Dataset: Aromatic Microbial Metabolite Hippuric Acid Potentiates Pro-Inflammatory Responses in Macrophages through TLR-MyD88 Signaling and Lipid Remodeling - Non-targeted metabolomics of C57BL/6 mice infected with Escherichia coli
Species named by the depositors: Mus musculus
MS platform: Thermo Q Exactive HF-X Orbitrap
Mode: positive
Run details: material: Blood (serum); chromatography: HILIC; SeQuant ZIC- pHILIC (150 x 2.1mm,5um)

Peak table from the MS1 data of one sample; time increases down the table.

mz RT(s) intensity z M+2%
326.379 120 6.1e5 - -
160.097 120 6.1e5 - -
226.108 120 4.6e5 - -
244.118 120 4.0e5 - -
99.056 120 3.1e5 - -
261.160 120 2.9e5 - -
128.071 120 2.8e5 - -
146.082 120 2.7e5 - -
97.076 120 1.9e5 - -
224.129 121 3.4e6 1 -
194.118 121 3.0e6 - -
53.023 121 1.3e6 - -
53.024 121 1.0e6 - -
112.087 121 8.1e5 - -
196.081 121 8.0e5 - -
423.183 121 7.0e5 - -
239.106 121 5.8e5 - -
176.972 121 4.6e5 - -
445.166 121 4.4e5 - -
222.113 121 4.0e5 - -
213.094 121 3.6e5 - -
125.108 121 3.4e5 - -
129.066 121 3.1e5 - -
101.071 121 2.9e5 - -
123.085 121 2.3e5 - -
297.148 121 1.8e5 - -
58.065 121 1.5e5 - -
234.078 123 4.6e6 1 -
61.040 123 2.7e6 - -
59.061 123 1.9e6 - -
315.159 123 1.3e6 - -
213.095 123 7.2e5 - -
193.095 123 6.2e5 - -
250.051 123 5.9e5 - -
148.097 123 3.4e5 - -
155.129 123 3.3e5 - -
154.073 123 2.9e5 - -
156.991 123 2.6e5 - -
120.066 123 2.6e5 - -
382.201 123 2.2e5 - -
274.177 123 2.0e5 - -
132.066 123 2.0e5 - -
114.067 123 1.9e5 - -
142.111 123 1.9e5 - -
85.051 123 1.8e5 - -
85.076 124 3.8e5 - -
104.073 124 2.6e5 - -
221.118 124 1.3e5 - -
122.081 125 4.1e6 - -
195.088 125 1.2e6 - -
111.067 125 5.8e5 - -
127.076 125 5.5e5 - -
147.081 125 5.0e5 - -
105.070 125 3.4e5 - -
87.056 125 3.1e5 - -
113.035 125 1.9e5 - -
324.202 125 1.8e5 - -
98.068 125 1.1e5 - -
102.067 126 4.2e5 - -
88.051 126 3.0e5 - -
236.073 126 2.6e5 - -
181.159 126 1.6e5 - -
205.159 126 1.5e5 - -
207.102 126 1.3e5 - -
216.067 127 2.5e5 - -
114.089 128 1.3e5 - -
538.163 128 1.2e5 - -
229.200 129 1.2e5 - -
64.016 132 3.0e5 - -
244.187 132 1.5e5 - -
484.231 132 1.4e5 - -
159.117 132 1.3e5 - -
243.123 133 1.8e5 - -
141.128 133 1.5e5 - -
359.316 133 1.5e5 - -
173.133 133 1.2e5 - -
304.300 133 1.2e5 - -
72.081 134 1.4e5 - -
391.961 135 2.3e5 - -
321.316 135 1.3e5 - -
207.138 135 1.2e5 - -
175.149 136 1.4e5 - -
163.039 136 1.3e5 - -
184.105 136 1.2e5 - -
332.872 137 2.5e5 - -
362.759 137 1.8e5 - -
301.202 137 1.6e5 - -
276.181 137 1.2e5 - -
355.369 137 1.2e5 - -
221.154 138 1.3e5 - -
265.180 138 1.3e5 - -
464.144 138 1.2e5 - -
147.102 138 1.2e5 - -
104.073 139 1.9e5 - -
148.061 139 1.2e5 - -
237.149 141 1.7e5 - -
170.090 141 1.4e5 - -
192.155 141 1.4e5 - -
334.186 141 1.3e5 - -
193.139 142 1.5e5 - -
